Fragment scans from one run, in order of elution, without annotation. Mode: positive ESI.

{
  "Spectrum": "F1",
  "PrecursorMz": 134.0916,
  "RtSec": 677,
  "masses": [86.0964, 87.0738, 87.0544, 81.0699, 116.1069, 107.0603, 88.0578, 72.0807, 93.0447, 87.0818, 90.0913, 80.0494, 106.0650, 88.0756, 58.0654, 79.0542],
  "heights": [100, 19, 14, 11, 8, 8, 8, 4, 3, 2, 2, 2, 2, 1, 1, 1]
}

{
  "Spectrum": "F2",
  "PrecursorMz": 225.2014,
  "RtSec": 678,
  "masses": [74.0785, 121.0873, 207.1618, 76.0942, 104.0705, 84.0807, 180.1017, 163.0807, 122.0811, 92.0890, 190.1353, 208.1459, 163.0354, 163.0753, 88.0577, 86.0600, 89.0975, 162.1129],
  "heights": [100, 53, 31, 31, 23, 20, 18, 16, 16, 13, 12, 12, 10, 10, 9, 9, 9, 8]
}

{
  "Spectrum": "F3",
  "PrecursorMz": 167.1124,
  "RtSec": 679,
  "masses": [139.0977, 77.0700, 167.1117, 105.0650, 122.0712, 106.0683, 81.0447, 88.0577, 149.0708, 150.0548, 107.0854, 144.0323, 120.0840, 59.0597, 149.0960, 76.0667, 121.1011, 103.0767],
  "heights": [100, 69, 68, 61, 59, 43, 43, 41, 35, 32, 32, 28, 27, 27, 25, 25, 24, 23]
}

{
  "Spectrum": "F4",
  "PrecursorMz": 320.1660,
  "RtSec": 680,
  "masses": [182.0810, 154.0861, 109.0648, 137.0596, 205.0524, 126.0913, 320.1615, 141.0785, 128.9534, 91.0541, 183.0843, 122.0811, 96.9951, 233.0473, 58.0654, 81.0699, 182.1175, 104.0704],
  "heights": [100, 61, 17, 13, 9, 8, 8, 7, 7, 7, 5, 5, 5, 3, 3, 3, 3, 2]
}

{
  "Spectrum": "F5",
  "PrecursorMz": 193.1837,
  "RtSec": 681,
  "masses": [134.0811, 117.0382, 133.9746, 115.9640, 146.0906, 74.0785, 156.9905, 146.0365, 116.0705, 175.1080, 119.0717, 72.0807, 147.1167, 83.0603, 101.0709, 151.1116, 115.0542, 170.0235],
  "heights": [100, 27, 25, 25, 16, 11, 11, 11, 10, 10, 9, 9, 9, 9, 8, 8, 8, 8]
}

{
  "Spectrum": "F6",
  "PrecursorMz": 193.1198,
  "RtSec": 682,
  "masses": [134.0811, 193.1185, 117.0382, 115.9640, 133.9745, 146.0906, 156.9905, 74.0785, 193.1223, 146.0364, 116.0705, 151.1116, 83.0603, 69.0699, 72.0807, 101.0709, 88.0756, 168.0079],
  "heights": [100, 44, 24, 24, 21, 16, 14, 11, 11, 10, 9, 9, 8, 8, 8, 7, 7, 7]
}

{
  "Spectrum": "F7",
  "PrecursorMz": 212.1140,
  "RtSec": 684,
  "masses": [106.9990, 154.0862, 128.0503, 108.0807, 203.0353, 91.0542, 150.0322, 194.1177, 126.0913, 130.1226, 166.0863, 120.0808, 194.0811, 153.1385, 152.1069, 88.0578, 170.1174, 58.0653],
  "heights": [100, 37, 19, 16, 15, 15, 11, 9, 9, 8, 7, 6, 5, 5, 5, 4, 4, 4]
}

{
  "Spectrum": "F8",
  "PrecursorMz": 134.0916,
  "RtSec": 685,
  "masses": [86.0964, 87.0738, 81.0698, 116.1069, 107.0603, 72.0807, 87.0544, 80.0494, 88.0578, 87.0819, 93.0447, 90.0913, 106.0651, 88.0756, 58.0653, 70.0651],
  "heights": [100, 14, 11, 8, 7, 5, 4, 3, 3, 3, 2, 2, 2, 1, 1, 1]
}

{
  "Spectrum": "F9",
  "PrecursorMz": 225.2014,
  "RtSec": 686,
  "masses": [74.0785, 104.0705, 84.0808, 122.0811, 184.8888, 180.1017, 62.9819, 86.0600, 160.1062, 76.0942, 163.0354, 201.9296, 163.0751, 178.1169, 202.0133, 87.0634, 100.1120, 135.0803],
  "heights": [100, 48, 40, 32, 30, 24, 23, 23, 21, 19, 16, 15, 14, 13, 12, 12, 11, 11]
}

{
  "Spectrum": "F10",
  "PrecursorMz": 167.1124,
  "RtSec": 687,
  "masses": [139.0978, 167.1118, 122.0712, 77.0701, 150.0549, 105.0650, 81.0447, 149.0709, 106.0684, 144.0324, 124.0869, 107.0855, 124.0789, 103.0768, 88.0578, 149.0233, 121.0793, 149.0961],
  "heights": [100, 63, 59, 55, 41, 41, 33, 32, 32, 30, 27, 25, 24, 23, 21, 21, 19, 19]
}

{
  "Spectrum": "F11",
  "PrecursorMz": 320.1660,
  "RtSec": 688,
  "masses": [182.0811, 154.0861, 128.9534, 137.0597, 109.0648, 141.0785, 74.0785, 205.0529, 126.0913, 320.1693, 58.0653, 200.0919, 303.0890, 70.9717, 182.1172, 96.9952, 183.0845, 81.0699],
  "heights": [100, 53, 36, 11, 10, 8, 7, 7, 7, 6, 4, 3, 3, 3, 3, 3, 3, 2]
}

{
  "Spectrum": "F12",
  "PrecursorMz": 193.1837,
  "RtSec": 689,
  "masses": [134.0811, 133.9746, 117.0383, 115.9640, 146.0365, 72.0808, 146.0906, 74.0785, 175.1081, 168.0078, 101.0709, 156.9905, 115.0542, 116.0706, 151.1116, 89.0709, 83.0603, 165.1135],
  "heights": [100, 23, 23, 21, 10, 10, 10, 9, 9, 9, 8, 8, 8, 7, 7, 6, 6, 6]
}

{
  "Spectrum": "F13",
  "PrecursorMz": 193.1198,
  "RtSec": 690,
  "masses": [134.0811, 193.1184, 117.0383, 115.9640, 133.9746, 156.9905, 146.0365, 193.1223, 83.0603, 146.0907, 175.1081, 115.0542, 147.1168, 116.0706, 72.0807, 175.1479, 74.0785, 168.0079],
  "heights": [100, 48, 29, 21, 21, 12, 11, 10, 10, 10, 10, 9, 8, 8, 8, 8, 8, 8]
}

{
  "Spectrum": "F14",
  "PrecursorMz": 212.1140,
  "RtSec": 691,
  "masses": [106.9990, 154.0861, 91.0542, 108.0807, 128.0502, 194.1176, 130.1226, 203.0351, 126.0913, 120.0808, 107.0855, 170.1172, 153.0907, 62.9819, 153.1385, 152.1069, 115.0879, 166.0860],
  "heights": [100, 53, 27, 22, 19, 18, 16, 14, 14, 11, 10, 9, 9, 9, 9, 8, 8, 8]
}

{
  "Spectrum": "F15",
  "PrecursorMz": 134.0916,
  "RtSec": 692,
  "masses": [86.0964, 81.0699, 87.0738, 116.1069, 107.0603, 87.0829, 134.0913, 87.0544, 80.0494, 93.0650, 72.0808, 87.0908, 88.0941, 93.0448, 90.0913, 106.0651, 117.0650, 79.0542],
  "heights": [100, 14, 12, 9, 9, 7, 7, 4, 4, 4, 4, 3, 3, 2, 2, 2, 2, 2]
}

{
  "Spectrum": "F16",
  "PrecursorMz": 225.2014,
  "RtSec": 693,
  "masses": [74.0785, 73.0752, 104.0706, 184.8888, 84.0807, 122.0811, 62.9819, 207.1343, 180.1018, 86.0600, 121.0873, 120.0840, 163.0355],
  "heights": [100, 58, 4, 4, 3, 3, 2, 2, 2, 2, 1, 1, 1]
}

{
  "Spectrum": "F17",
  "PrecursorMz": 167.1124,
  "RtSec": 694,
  "masses": [139.0977, 77.0701, 167.1119, 122.0712, 81.0447, 106.0683, 149.0709, 150.0549, 107.0855, 144.0324, 103.0767, 121.0792, 150.0856, 105.0650, 149.0233, 121.1011, 109.0648, 149.0960],
  "heights": [100, 73, 72, 63, 33, 32, 32, 32, 32, 30, 29, 25, 25, 24, 22, 21, 18, 18]
}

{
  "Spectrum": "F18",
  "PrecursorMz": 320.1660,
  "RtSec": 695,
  "masses": [182.0811, 154.0862, 128.9534, 109.0648, 234.9176, 137.0597, 126.0913, 91.0542, 243.0126, 141.0786, 205.0526, 127.0754, 96.9951, 320.1703, 81.0698, 182.1173, 320.1624, 122.0811],
  "heights": [100, 51, 50, 20, 10, 9, 7, 7, 4, 4, 4, 4, 4, 4, 4, 4, 3, 3]
}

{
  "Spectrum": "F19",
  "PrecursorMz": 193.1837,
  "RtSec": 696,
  "masses": [134.0811, 117.0383, 133.9746, 115.9641, 163.0889, 88.0578, 83.0603, 175.1162, 146.0365, 168.0079, 156.9906, 146.0906, 101.0709, 175.1080, 69.0699, 146.1181, 175.1118, 131.0992],
  "heights": [100, 25, 23, 19, 17, 15, 11, 10, 10, 9, 9, 8, 8, 7, 7, 7, 7, 7]
}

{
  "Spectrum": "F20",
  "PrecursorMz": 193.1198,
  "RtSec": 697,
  "masses": [134.0811, 193.1184, 117.0382, 115.9640, 133.9746, 163.0889, 88.0578, 146.0365, 116.0706, 146.0907, 72.0807, 146.1182, 83.0603, 69.0699, 88.0756, 101.0709, 170.0235, 89.0709],
  "heights": [100, 39, 26, 24, 20, 17, 11, 11, 11, 10, 9, 8, 8, 8, 8, 7, 7, 7]
}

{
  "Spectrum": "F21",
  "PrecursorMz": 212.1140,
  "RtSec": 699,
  "masses": [132.0750, 145.0784, 88.0578, 106.9990, 154.0861, 91.0542, 108.0807, 150.0856, 130.1226, 62.9819, 194.1174, 153.1386, 128.0503, 194.1538, 103.0768, 123.0803, 176.0922, 126.0912],
  "heights": [100, 75, 69, 54, 49, 25, 23, 21, 15, 11, 11, 10, 10, 9, 8, 7, 7, 7]
}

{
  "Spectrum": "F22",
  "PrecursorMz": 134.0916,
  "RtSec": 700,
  "masses": [86.0964, 87.0827, 134.0914, 93.0650, 117.0650, 87.0908, 88.0941, 88.0667, 81.0699, 87.0738, 107.0603, 116.1069, 76.0385, 72.0807, 116.0810, 58.0282, 93.0447, 80.0495],
  "heights": [100, 88, 74, 43, 25, 22, 21, 17, 14, 14, 9, 8, 5, 4, 4, 4, 3, 3]
}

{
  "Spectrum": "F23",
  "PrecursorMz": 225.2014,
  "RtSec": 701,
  "masses": [74.0785, 73.0752, 104.0705, 84.0807, 122.0811, 86.0600, 180.1017, 207.1340, 120.0840, 87.0634, 121.0872, 76.0941, 201.9295],
  "heights": [100, 56, 5, 4, 4, 3, 2, 2, 1, 1, 1, 1, 1]
}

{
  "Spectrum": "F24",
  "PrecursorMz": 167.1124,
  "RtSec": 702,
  "masses": [167.1120, 77.0701, 139.0977, 122.0712, 150.0856, 106.0684, 103.0768, 81.0447, 121.0792, 149.0709, 150.0549, 107.0855, 59.0598, 144.0324, 124.0789, 121.1012, 78.0460, 121.0873],
  "heights": [100, 84, 81, 47, 46, 39, 36, 31, 28, 27, 27, 26, 25, 24, 22, 18, 17, 17]
}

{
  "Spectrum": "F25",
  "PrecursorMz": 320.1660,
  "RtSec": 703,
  "masses": [182.0811, 154.0861, 128.9534, 109.0648, 274.0261, 201.1121, 137.0597, 205.0524, 243.0123, 234.9173, 141.0786, 320.1699, 182.1174, 96.9951, 93.0700, 272.2856, 274.2246, 70.0651],
  "heights": [100, 64, 33, 11, 10, 10, 9, 9, 8, 8, 7, 7, 5, 4, 4, 4, 4, 4]
}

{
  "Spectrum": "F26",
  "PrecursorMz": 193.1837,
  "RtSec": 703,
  "masses": [134.0811, 133.9746, 117.0383, 115.9641, 163.0889, 116.0705, 129.0560, 156.9906, 146.0365, 83.0603, 175.1079, 72.0444, 101.0709, 146.1181, 146.0907, 176.0841, 88.0756, 89.0709],
  "heights": [100, 24, 22, 16, 11, 11, 10, 9, 8, 8, 7, 7, 7, 7, 6, 6, 6, 6]
}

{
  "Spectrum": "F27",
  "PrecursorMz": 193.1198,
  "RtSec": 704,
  "masses": [134.0811, 193.1183, 117.0383, 115.9640, 133.9746, 163.0889, 83.0604, 146.0906, 176.0844, 146.0365, 101.0710, 193.1223, 116.0706, 69.0699, 156.9905, 129.0560, 147.0859, 165.1135],
  "heights": [100, 37, 23, 22, 21, 13, 11, 9, 9, 9, 9, 8, 8, 7, 7, 7, 7, 7]
}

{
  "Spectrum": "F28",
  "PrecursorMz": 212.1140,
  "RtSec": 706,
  "masses": [132.0751, 88.0578, 145.0784, 154.0862, 150.0856, 212.1130, 108.0807, 176.0923, 91.0542, 103.0768, 106.9990, 130.1226, 115.0881, 63.0353, 194.1176, 89.0976, 126.0914, 153.1385],
  "heights": [100, 65, 57, 18, 16, 14, 9, 8, 8, 7, 6, 6, 6, 6, 5, 4, 4, 4]
}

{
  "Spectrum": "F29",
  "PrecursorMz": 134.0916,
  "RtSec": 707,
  "masses": [86.0964, 81.0699, 87.0738, 134.0914, 107.0603, 87.0828, 116.1070, 93.0650, 88.0384, 87.0544, 72.0807, 87.0908, 88.0578, 117.0651, 88.0942, 93.0447, 117.0924, 90.0913],
  "heights": [100, 17, 15, 11, 11, 10, 9, 5, 5, 4, 4, 4, 3, 3, 3, 3, 3, 3]
}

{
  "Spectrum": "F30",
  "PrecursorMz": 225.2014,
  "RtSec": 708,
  "masses": [74.0785, 104.0705, 73.0752, 84.0808, 122.0811, 86.0600, 207.1263, 180.1018, 87.0634, 93.0650, 76.0942, 120.0840, 119.0717, 208.1104, 201.9295, 121.0874, 163.0354, 208.1177],
  "heights": [100, 44, 41, 28, 26, 17, 16, 10, 10, 10, 10, 10, 9, 8, 8, 8, 8, 7]
}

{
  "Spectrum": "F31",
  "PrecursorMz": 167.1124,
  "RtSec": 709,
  "masses": [150.0855, 106.0683, 77.0700, 167.1088, 167.1120, 118.0957, 59.0597, 139.0977, 120.1000, 103.0767, 122.0712, 88.0578, 121.0792, 81.0447, 107.0855, 149.0709, 105.0650, 150.0549],
  "heights": [100, 52, 37, 36, 32, 27, 25, 20, 13, 11, 10, 10, 8, 7, 6, 6, 5, 5]
}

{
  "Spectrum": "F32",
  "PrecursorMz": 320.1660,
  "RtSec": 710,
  "masses": [182.0811, 154.0862, 201.1119, 109.0648, 137.0596, 141.0785, 320.1698, 83.0854, 74.0785, 128.9534, 81.0699, 70.9723, 126.0913, 96.9951, 302.1508, 205.0525, 259.1825, 251.0574],
  "heights": [100, 54, 33, 14, 12, 10, 10, 8, 5, 5, 5, 4, 4, 4, 4, 4, 3, 3]
}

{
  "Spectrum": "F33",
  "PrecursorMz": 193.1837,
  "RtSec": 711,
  "masses": [134.0811, 115.9640, 133.9746, 117.0382, 156.9905, 72.0718, 83.0603, 89.0708, 69.0699, 131.0711, 116.0706, 175.1079, 74.0785, 147.1167, 101.0709, 175.0882, 146.0365, 102.0734],
  "heights": [100, 27, 25, 18, 11, 10, 8, 8, 8, 8, 7, 7, 7, 7, 6, 6, 6, 6]
}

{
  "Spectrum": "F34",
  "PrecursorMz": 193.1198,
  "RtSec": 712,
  "masses": [134.0811, 193.1182, 133.9746, 115.9640, 117.0382, 72.0718, 156.9906, 146.0365, 193.1223, 83.0603, 116.0706, 101.0709, 74.0785, 165.1134, 131.0711, 175.0420, 135.0804, 175.1481],
  "heights": [100, 44, 33, 24, 21, 21, 13, 12, 11, 10, 9, 8, 8, 7, 7, 6, 6, 6]
}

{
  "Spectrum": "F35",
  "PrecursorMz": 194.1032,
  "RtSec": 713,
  "masses": [135.0440, 58.0654, 73.0752, 74.0785, 147.0940, 176.1069, 102.0549, 118.0318, 166.0862, 148.0967, 145.0784, 176.0704, 149.0596, 90.0549, 136.0424, 118.0957, 148.1119, 150.0855],
  "heights": [100, 39, 32, 32, 22, 15, 9, 8, 8, 7, 7, 6, 5, 4, 4, 4, 3, 3]
}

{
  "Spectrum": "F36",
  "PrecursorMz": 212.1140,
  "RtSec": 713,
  "masses": [132.0750, 88.0578, 154.0861, 145.0783, 91.0542, 212.1123, 108.0807, 130.1226, 150.0855, 203.0178, 194.1176, 126.0913, 120.1114, 176.0921, 153.1385, 166.0862, 121.0873, 194.0810],
  "heights": [100, 61, 55, 42, 25, 24, 22, 19, 17, 16, 14, 13, 10, 9, 9, 8, 8, 8]
}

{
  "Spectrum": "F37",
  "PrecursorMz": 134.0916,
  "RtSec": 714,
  "masses": [86.0964, 88.0384, 87.0544, 117.0924, 81.0699, 88.0578, 105.0650, 89.0417, 107.0603, 87.0738, 116.1069, 88.0941, 106.0684, 99.0261, 93.0447, 80.0494, 106.0651, 87.0817],
  "heights": [100, 30, 25, 18, 16, 12, 11, 11, 9, 8, 7, 5, 4, 4, 4, 4, 3, 3]
}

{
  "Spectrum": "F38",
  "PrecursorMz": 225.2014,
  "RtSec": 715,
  "masses": [74.0785, 104.0705, 84.0807, 122.0811, 86.0600, 73.0752, 202.0143, 201.0197, 163.0354, 201.9296, 207.1262, 180.1018, 87.0634, 199.9988, 120.0840, 160.1062, 100.1120, 62.9819],
  "heights": [100, 80, 80, 47, 36, 35, 29, 26, 26, 24, 21, 21, 20, 18, 17, 16, 16, 16]
}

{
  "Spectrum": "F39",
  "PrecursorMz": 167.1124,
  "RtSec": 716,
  "masses": [106.0683, 120.1033, 150.0855, 167.1119, 59.0597, 167.1088, 62.0512, 103.0768, 118.0957, 77.0701, 139.0977, 88.0577],
  "heights": [100, 18, 16, 14, 8, 7, 7, 5, 5, 3, 2, 1]
}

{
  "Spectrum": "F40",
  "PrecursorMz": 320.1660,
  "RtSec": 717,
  "masses": [259.1825, 302.2077, 182.0811, 154.0862, 303.1918, 183.1037, 185.1103, 260.1668, 285.1812, 140.0786, 246.0790, 184.0878, 109.0647, 137.0597, 201.1141, 141.0784, 302.1509, 142.0852],
  "heights": [100, 98, 71, 42, 35, 34, 23, 22, 19, 15, 13, 12, 12, 11, 11, 11, 10, 10]
}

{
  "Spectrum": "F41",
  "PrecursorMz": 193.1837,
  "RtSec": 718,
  "masses": [72.0718, 134.0811, 73.0752, 117.0383, 74.0785, 133.9746, 115.9641, 146.0365, 175.1080, 131.0711, 156.9905, 102.0735, 164.0470, 83.0603, 101.0710, 69.0699, 100.0572, 175.1482],
  "heights": [100, 25, 22, 20, 10, 9, 7, 7, 3, 3, 3, 2, 2, 2, 2, 2, 2, 2]
}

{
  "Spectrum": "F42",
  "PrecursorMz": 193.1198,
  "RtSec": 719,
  "masses": [72.0718, 134.0811, 73.0752, 117.0383, 193.1184, 146.0365, 115.9640, 74.0785, 133.9745, 83.0603, 156.9906, 193.1225, 165.1133, 131.0711, 164.0468, 175.1080, 130.0594, 151.1118],
  "heights": [100, 30, 22, 22, 14, 12, 9, 9, 7, 4, 4, 3, 3, 3, 3, 2, 2, 2]
}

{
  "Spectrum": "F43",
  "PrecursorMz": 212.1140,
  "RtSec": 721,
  "masses": [154.0861, 181.0379, 122.0098, 108.0807, 203.0177, 91.0541, 130.1226, 121.0872, 194.1174, 74.0785, 153.1385, 132.0750, 120.0807, 177.1045, 166.0862, 88.0577, 126.0912, 201.0021],
  "heights": [100, 82, 76, 61, 57, 53, 37, 37, 29, 27, 25, 21, 18, 18, 18, 18, 17, 16]
}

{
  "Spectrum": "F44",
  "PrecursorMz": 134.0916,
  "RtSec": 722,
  "masses": [86.0964, 116.0891, 134.0907, 86.0511, 88.0578, 116.0801, 87.0819, 81.0699, 87.0738, 116.1069, 107.0603, 87.0544, 58.0281, 87.0908, 88.0942, 90.0734, 105.0924, 88.0659],
  "heights": [100, 64, 39, 32, 30, 19, 19, 14, 11, 11, 10, 10, 8, 8, 8, 8, 5, 5]
}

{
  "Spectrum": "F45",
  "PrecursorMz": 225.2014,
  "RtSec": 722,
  "masses": [135.0666, 207.0617, 74.0785, 84.0808, 104.0706, 88.0578, 91.0493, 122.0811, 62.9819, 178.0077, 143.0627, 86.0600, 161.0732, 178.0998, 73.0752, 163.0807, 106.0683, 77.0701],
  "heights": [100, 29, 27, 22, 21, 20, 19, 17, 17, 12, 11, 10, 10, 10, 9, 9, 8, 8]
}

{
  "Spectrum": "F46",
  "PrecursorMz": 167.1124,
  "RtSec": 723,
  "masses": [106.0683, 167.1088, 118.0957, 150.0855, 167.1119, 120.1033, 120.1000, 59.0597, 77.0700, 88.0578, 103.0768, 62.0513, 139.0977, 90.0620, 121.0792, 122.0712, 107.0854, 150.0549],
  "heights": [100, 44, 26, 21, 18, 17, 13, 9, 8, 8, 7, 7, 4, 3, 3, 3, 2, 2]
}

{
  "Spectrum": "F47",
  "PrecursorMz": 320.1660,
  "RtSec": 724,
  "masses": [182.0810, 154.0861, 320.1695, 141.0784, 302.2077, 302.1513, 109.0647, 137.0597, 126.0912, 275.0681, 259.1826, 74.0785, 70.9722, 182.1173, 86.0964, 93.0699, 69.0699, 73.0282],
  "heights": [100, 63, 17, 15, 7, 7, 6, 6, 6, 5, 5, 5, 4, 4, 4, 4, 3, 3]
}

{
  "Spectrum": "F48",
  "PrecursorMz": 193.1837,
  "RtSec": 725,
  "masses": [134.0811, 72.0718, 117.0382, 115.9640, 133.9745, 74.0785, 83.0603, 157.0977, 146.0365, 175.1081, 146.1018, 156.9905, 146.0955, 151.1117, 165.1133, 102.0734, 147.1167, 147.0939],
  "heights": [100, 50, 33, 31, 28, 24, 19, 16, 16, 16, 14, 12, 12, 11, 10, 10, 9, 9]
}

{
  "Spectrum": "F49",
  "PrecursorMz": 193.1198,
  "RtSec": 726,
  "masses": [134.0811, 193.1185, 133.9746, 117.0383, 72.0718, 74.0785, 115.9640, 175.1082, 83.0603, 157.0978, 146.0365, 146.1019, 193.1223, 165.1134, 147.0941, 156.9906, 151.1116, 115.0542],
  "heights": [100, 48, 40, 39, 37, 30, 27, 22, 21, 20, 17, 16, 15, 14, 12, 12, 11, 11]
}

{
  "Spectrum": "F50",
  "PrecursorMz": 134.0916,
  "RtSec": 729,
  "masses": [86.0964, 134.0907, 116.0891, 116.0801, 87.0819, 86.0511, 88.0578, 58.0281, 90.0734, 88.0658, 87.0738, 81.0699, 105.0925, 107.0603, 77.0701, 88.0941, 116.1069, 87.0908],
  "heights": [100, 82, 64, 46, 36, 33, 32, 22, 17, 13, 12, 12, 12, 11, 10, 9, 9, 9]
}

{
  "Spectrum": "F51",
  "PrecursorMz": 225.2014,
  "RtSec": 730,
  "masses": [135.0665, 104.0705, 84.0807, 207.0617, 74.0785, 122.0811, 86.0600, 77.0701, 88.0578, 62.9819, 178.0077, 91.0493, 180.1017, 73.0752, 189.1237, 87.0633, 143.0628, 100.1120],
  "heights": [100, 54, 50, 45, 43, 40, 31, 24, 22, 22, 20, 18, 16, 13, 12, 11, 11, 10]
}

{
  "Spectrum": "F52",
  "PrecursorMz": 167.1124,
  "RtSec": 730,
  "masses": [149.1096, 120.1114, 106.0683, 105.0924, 102.1008, 101.0611, 131.0991, 59.0597, 119.0717, 150.0855, 118.0957, 77.0700, 87.0818, 103.0767, 73.0469, 139.0977, 121.0792, 122.0712],
  "heights": [100, 48, 18, 12, 9, 9, 8, 6, 6, 6, 6, 5, 5, 5, 4, 4, 3, 3]
}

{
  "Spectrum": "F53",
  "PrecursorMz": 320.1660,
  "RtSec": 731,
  "masses": [182.0810, 154.0861, 302.2073, 259.1825, 183.1035, 184.0876, 128.9534, 74.0785, 137.0597, 303.1919, 285.1812, 117.1036, 109.0647, 187.0509, 320.1698, 140.0785, 201.1143, 126.0912],
  "heights": [100, 70, 45, 43, 22, 16, 16, 14, 13, 12, 12, 11, 10, 10, 9, 9, 9, 8]
}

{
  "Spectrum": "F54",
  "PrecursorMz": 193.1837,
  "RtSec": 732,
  "masses": [134.0811, 115.9640, 133.9746, 117.0383, 157.0977, 74.0785, 175.1081, 83.0603, 156.9906, 72.0807, 72.0718, 151.1116, 116.0706, 149.0370, 88.0756, 69.0699, 165.1134, 146.0365],
  "heights": [100, 20, 17, 17, 16, 15, 12, 10, 10, 9, 8, 8, 8, 8, 7, 7, 7, 7]
}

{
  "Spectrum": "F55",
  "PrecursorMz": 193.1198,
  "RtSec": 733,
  "masses": [134.0811, 193.1184, 115.9640, 133.9746, 117.0383, 157.0977, 175.1081, 83.0603, 74.0785, 156.9905, 72.0718, 168.0079, 116.0705, 147.1167, 72.0807, 133.1012, 69.0699, 101.0709],
  "heights": [100, 48, 19, 18, 14, 13, 13, 11, 10, 9, 8, 8, 8, 7, 7, 6, 6, 6]
}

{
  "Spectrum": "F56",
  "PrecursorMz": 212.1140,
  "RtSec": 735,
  "masses": [150.0322, 121.0873, 154.0862, 74.0785, 108.0807, 165.1522, 91.0542, 106.9990, 62.9819, 194.1175, 130.1226, 126.0913, 120.0807, 153.1385, 194.1538, 139.0979, 124.1120, 194.0812],
  "heights": [100, 65, 63, 52, 41, 36, 25, 25, 22, 19, 17, 15, 12, 11, 10, 9, 9, 8]
}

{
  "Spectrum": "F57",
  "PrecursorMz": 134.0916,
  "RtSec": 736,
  "masses": [86.0964, 134.0906, 87.0818, 81.0699, 87.0738, 107.0603, 116.0801, 116.1069, 116.0891, 88.0577, 80.0494, 72.0807, 90.0735, 105.0924, 93.0447, 106.0651, 58.0282, 86.0512],
  "heights": [100, 24, 17, 15, 13, 10, 9, 8, 6, 4, 4, 4, 3, 3, 3, 3, 3, 2]
}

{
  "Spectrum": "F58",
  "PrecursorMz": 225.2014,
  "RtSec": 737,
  "masses": [77.0701, 104.0705, 84.0807, 122.0811, 151.0898, 74.0785, 134.0632, 86.0600, 135.0665, 180.1017, 88.0578, 184.8887, 152.0931, 62.9819, 191.0836, 202.0135, 201.9293, 125.0709],
  "heights": [100, 96, 70, 69, 57, 51, 47, 38, 38, 36, 35, 34, 31, 24, 23, 22, 20, 19]
}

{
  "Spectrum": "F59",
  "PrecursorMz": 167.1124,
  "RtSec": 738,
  "masses": [102.1009, 149.1097, 120.1114, 167.1124, 106.0683, 59.0679, 77.0701, 105.0650, 150.0855, 139.0977, 103.0767, 121.0792, 59.0598, 122.0712, 120.0840, 124.0789, 150.0548, 78.0460],
  "heights": [100, 60, 32, 16, 15, 9, 9, 7, 6, 5, 5, 4, 4, 3, 3, 3, 3, 2]
}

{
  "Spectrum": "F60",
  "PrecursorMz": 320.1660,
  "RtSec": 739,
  "masses": [182.0811, 128.9534, 154.0862, 109.0648, 74.0785, 137.0597, 126.0913, 234.9175, 152.0704, 117.1037, 141.0784, 205.0526, 320.1688, 122.0810, 70.9722, 276.2015, 233.0473, 96.9952],
  "heights": [100, 72, 54, 15, 13, 12, 12, 10, 8, 8, 7, 7, 4, 4, 4, 4, 4, 3]
}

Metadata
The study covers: Mus musculus, Saccharomyces cerevisiae
Instrument: Q Exactive Plus
Preparation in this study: Q Exactive Plus LC-MS, positive mode full-scan MS1.
Method: positive mode
Data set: Raw data files for NetID manuscript
